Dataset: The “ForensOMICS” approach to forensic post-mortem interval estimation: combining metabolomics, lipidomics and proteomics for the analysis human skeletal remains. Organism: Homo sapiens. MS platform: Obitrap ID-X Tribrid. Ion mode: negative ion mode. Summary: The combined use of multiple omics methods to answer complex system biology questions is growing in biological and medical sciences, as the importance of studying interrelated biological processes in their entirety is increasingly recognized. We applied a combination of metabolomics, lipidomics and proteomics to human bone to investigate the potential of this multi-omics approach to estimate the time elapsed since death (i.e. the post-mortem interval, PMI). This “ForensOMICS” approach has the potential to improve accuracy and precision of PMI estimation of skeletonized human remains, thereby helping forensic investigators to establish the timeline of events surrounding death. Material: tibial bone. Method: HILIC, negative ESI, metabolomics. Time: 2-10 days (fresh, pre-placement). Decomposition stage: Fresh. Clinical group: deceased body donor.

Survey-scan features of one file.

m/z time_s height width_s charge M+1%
674.489 558 3.4e4 5 - -
938.778 558 3.3e4 5 - -
940.677 558 3.1e4 4 - -
826.579 558 8.4e4 5 1 60
644.593 558 7.5e4 6 - -
724.522 558 6.2e4 5 1 53
990.726 558 5.8e4 18 - -
645.595 558 5.4e4 5 - -
748.560 558 5.4e4 6 1 44
650.366 558 4.4e4 32 - -
1113.735 558 3.1e4 16 - -
877.698 559 6.3e4 3 1 72
820.558 559 4.5e4 4 - -
1170.759 559 4.2e4 4 1 62
1017.753 559 7.1e4 21 - -
1026.764 559 3.5e4 25 - -
883.598 559 3.2e4 13 - -
1049.632 560 1.1e5 5 1 63
835.645 560 9.0e4 5 1 57
1043.615 560 6.0e4 6 1 68
971.617 560 4.3e4 5 - -
700.505 560 3.9e4 6 - -
999.745 561 1.6e5 29 - -
703.596 561 1.0e5 5 1 63
975.628 561 8.8e4 5 1 61
670.596 561 8.4e4 4 1 43
903.630 561 8.0e4 5 - -
785.647 561 7.6e4 5 1 71
1111.602 561 4.5e4 6 - -
1023.746 561 4.0e4 33 - -
1039.604 561 3.8e4 5 - -
484.328 561 3.6e4 20 - -
905.629 561 3.4e4 4 - -
698.506 561 3.4e4 5 - -
618.578 562 3.9e4 5 - -
982.742 562 3.9e4 2 - -
1117.620 562 5.4e4 5 1 64
1001.759 563 1.3e5 27 1 58
482.331 563 7.4e4 28 - -
856.682 563 3.8e4 4 - -
498.914 563 3.1e4 14 - -
1025.760 563 6.5e4 21 - -
716.617 563 4.3e4 5 - -
1000.749 564 9.8e4 27 - -
998.734 564 6.6e4 33 - -
1003.773 564 5.9e4 24 - -
909.679 564 3.4e4 26 1 65
430.926 564 3.1e4 16 - -
712.836 565 5.7e4 28 - -
757.620 565 4.3e4 6 - -
876.686 565 4.3e4 6 - -
633.341 565 3.2e4 32 - -
562.821 565 3.0e4 15 - -
974.733 566 9.5e4 23 - -
374.905 566 9.0e4 31 - -
751.407 566 6.5e4 35 - -
464.876 566 4.1e4 33 - -
892.676 566 4.1e4 5 - -
506.859 566 3.6e4 22 - -
907.681 566 3.3e4 3 - -
789.473 566 3.3e4 27 - -
498.845 566 3.1e4 30 - -
820.640 566 3.0e4 4 - -
798.425 566 3.0e4 15 1 78
640.837 566 5.2e4 16 - -
786.840 566 3.5e4 30 - -
568.835 566 3.2e4 18 - -
879.553 566 3.0e4 29 - -
520.908 567 1.2e5 30 - -
368.245 567 9.5e4 35 - -
436.875 567 9.5e4 30 - -
1007.769 567 8.4e4 18 1 89
830.669 567 6.6e4 4 - -
578.866 567 6.0e4 17 - -
708.824 567 4.7e4 9 - -
1004.780 567 4.0e4 6 - -
492.896 567 3.1e4 32 - -
648.591 567 3.0e4 8 - -
886.460 567 3.0e4 14 - -
508.874 567 1.1e5 32 - -
576.861 567 1.0e5 31 - -
759.521 567 1.0e5 35 - -
504.862 567 9.9e4 30 - -
483.326 567 9.2e4 27 - -
763.457 567 4.5e4 8 - -
1044.754 567 4.5e4 4 1 62
772.374 567 4.1e4 28 1 64
530.885 567 3.6e4 4 - -
797.397 567 3.5e4 28 - -
364.876 567 3.4e4 11 - -
560.884 567 3.3e4 6 - -
524.036 567 3.1e4 4 - -
494.833 567 3.0e4 13 - -
368.888 568 9.9e4 31 - -
442.892 568 8.5e4 31 - -
667.605 568 7.7e4 9 1 24
696.611 568 3.9e4 5 1 56
646.853 568 3.9e4 24 - -
631.345 568 3.3e4 18 - -
894.660 569 5.5e4 12 1 73
